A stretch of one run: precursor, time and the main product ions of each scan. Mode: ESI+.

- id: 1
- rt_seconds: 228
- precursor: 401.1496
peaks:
97.0631 26
149.0974 29
167.0660 68
177.0856 22
189.0556 26
189.1154 29
193.0824 30
201.1494 26
217.0836 75
219.0589 35
227.0731 34
237.0917 29
245.1372 89
247.0923 66
263.1063 29
284.1403 23
291.0569 27
307.0862 33
314.0861 26
331.0995 62
339.1067 23
343.1208 25
347.1377 26
351.1028 27
356.2130 25
365.2137 30
367.2049 58
368.2122 27
372.1588 22
381.2022 31
383.1465 100
383.2169 54
384.1329 27
384.1607 30
385.2328 22
399.1906 91

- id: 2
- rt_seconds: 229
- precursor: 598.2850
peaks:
107.0470 4
108.0600 6
161.0964 4
173.0879 4
181.0854 4
183.1197 4
184.0379 7
184.0719 100
185.0919 7
209.0878 4
211.0959 4
272.0532 4
283.1657 11
295.0992 6
296.1631 4
299.1490 4
307.1099 4
307.1721 5
309.1785 5
313.1924 4
323.1292 4
343.1465 4
361.1856 4
369.2184 4
371.1845 4
371.2238 4
379.2003 7
383.2447 4
411.2183 5
427.1850 5
436.0793 5
459.1944 4
469.0833 5
482.2805 4
547.3195 4
595.3308 10

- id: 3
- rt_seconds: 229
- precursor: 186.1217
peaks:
100.0681 12
125.0612 11
127.0937 29
135.0853 13
141.0913 15
141.1270 13
145.0988 16
157.0871 10
163.1140 100
164.1141 27
169.0932 10
181.1259 20

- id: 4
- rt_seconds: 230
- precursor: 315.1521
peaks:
88.0739 8
91.0544 15
107.0275 32
107.0473 100
133.0621 35
141.0925 18
149.0646 17
151.1514 18
153.0536 25
156.0086 25
173.0959 16
177.0801 10
180.1079 13
188.1185 18
191.1103 16
209.0769 15
209.1523 22
226.0942 13
233.0675 4
239.2430 15
255.0214 12
261.1827 17
269.0248 12
274.0555 4
277.1617 10
279.2083 7
280.2029 13
281.1698 20
291.0622 13
297.1546 23
297.1819 19
297.2149 18
302.0401 10
313.1860 36
315.1513 23

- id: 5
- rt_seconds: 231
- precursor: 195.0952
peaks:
137.0650 3
137.0974 5
138.0282 1
139.1151 4
151.0774 3
167.1111 5
195.0987 100

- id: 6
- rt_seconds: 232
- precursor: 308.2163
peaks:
95.0485 27
99.0419 10
145.0372 21
165.1168 12
166.0779 15
166.0966 18
169.0499 18
175.0745 19
189.1368 19
191.0997 10
193.1223 11
195.1027 12
209.1496 25
223.0417 12
224.1287 11
228.0544 19
228.1263 14
229.1455 10
230.1463 14
231.0891 21
234.1840 13
239.9708 10
249.1032 16
249.1392 14
261.0642 16
261.0824 12
262.2184 28
263.1310 11
272.2061 15
289.1376 11
289.1855 14
290.1264 15
290.2094 100
291.2089 23
292.2163 14
293.2283 13

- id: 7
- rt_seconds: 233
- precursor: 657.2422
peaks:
107.0460 5
157.0703 4
174.0699 5
177.0725 4
179.0850 3
181.0499 100
181.1018 4
182.0511 9
191.0673 3
197.0964 4
199.0621 17
201.0940 4
210.0680 4
251.1361 3
291.0894 3
297.1462 4
301.0894 4
307.0808 3
325.0949 3
338.1117 3
339.1473 6
343.0987 28
343.9922 4
344.1054 5
345.0916 5
357.1228 5
357.1611 4
361.1242 4
396.2160 3
407.1137 4
407.1908 4
439.1806 4
517.1954 3
602.0143 3
654.3832 3
655.4208 3

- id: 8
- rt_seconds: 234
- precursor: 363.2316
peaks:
97.0995 20
109.1020 15
116.1099 20
125.1020 18
129.0948 21
139.0702 20
143.0929 14
149.0210 15
149.0981 22
165.0839 18
167.1056 15
173.1177 17
174.1328 15
179.1065 21
179.1523 16
191.0719 21
203.1290 27
204.1249 15
211.1282 17
217.1429 25
222.1610 14
227.1004 17
238.0594 19
266.1114 15
273.2008 17
279.1787 15
292.2012 14
293.2068 18
294.2132 15
309.2089 15
326.2186 18
327.1554 16
343.1767 16
345.2313 100
346.2323 50
347.1404 15

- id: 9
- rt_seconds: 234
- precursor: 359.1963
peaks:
99.0463 32
109.0648 34
109.1053 36
137.0592 39
143.0623 34
159.0392 52
165.0523 42
165.0735 32
179.1031 26
185.1161 28
211.1080 26
217.1174 37
222.1528 35
227.1191 25
229.1215 43
235.1355 25
240.0770 36
243.1210 28
246.0666 33
247.0779 31
262.1444 25
263.1195 33
269.0830 32
275.1696 37
277.0984 33
281.1718 42
287.0810 25
293.0751 47
295.0938 33
308.0994 31
312.1592 32
321.1053 42
326.2049 37
341.2071 100
343.1703 29
357.1367 33

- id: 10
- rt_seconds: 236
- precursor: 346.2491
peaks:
99.0421 13
111.0834 13
122.1073 11
123.0801 12
127.1083 21
131.0713 8
133.0830 11
137.0908 17
155.0938 11
161.0931 10
166.1358 13
167.0749 16
169.1260 22
176.0997 10
177.1275 12
179.0948 14
183.1023 7
192.1142 11
193.1533 10
202.0510 8
209.1139 11
211.1700 27
225.1306 10
233.0802 10
268.1978 11
283.9254 18
293.1981 24
293.2227 9
309.2031 28
311.1881 19
311.2213 100
312.2311 18
313.2310 11
327.1990 12
327.2324 9
329.2019 26

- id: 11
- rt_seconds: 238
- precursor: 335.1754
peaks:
119.0852 36
125.0949 62
145.0874 40
151.1666 23
160.0858 29
161.0829 68
167.1006 12
171.0959 70
172.0760 53
190.0955 34
203.1255 40
211.1182 35
227.0578 27
251.1159 28
253.1558 31
259.1211 33
273.1526 55
277.1390 40
293.9263 17
301.1780 38
316.1143 19
319.1647 45
333.1257 38
333.1685 9
333.1985 100
333.2628 34

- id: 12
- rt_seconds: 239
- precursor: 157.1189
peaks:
83.0821 65
97.0647 34
111.0813 100
129.0852 41
139.0739 35
141.0897 78

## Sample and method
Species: Mus musculus
Mass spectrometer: maXis
Preparation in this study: Mouse samples and SA113 culture extracts (EtOAc/CHCl3 or MeOH) analysed by LC-MS on a maXis qTOF instrument.
Sample: group: G2
Dataset: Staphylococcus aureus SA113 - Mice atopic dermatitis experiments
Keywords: atopic dermatitis, Staphylococcus aureus
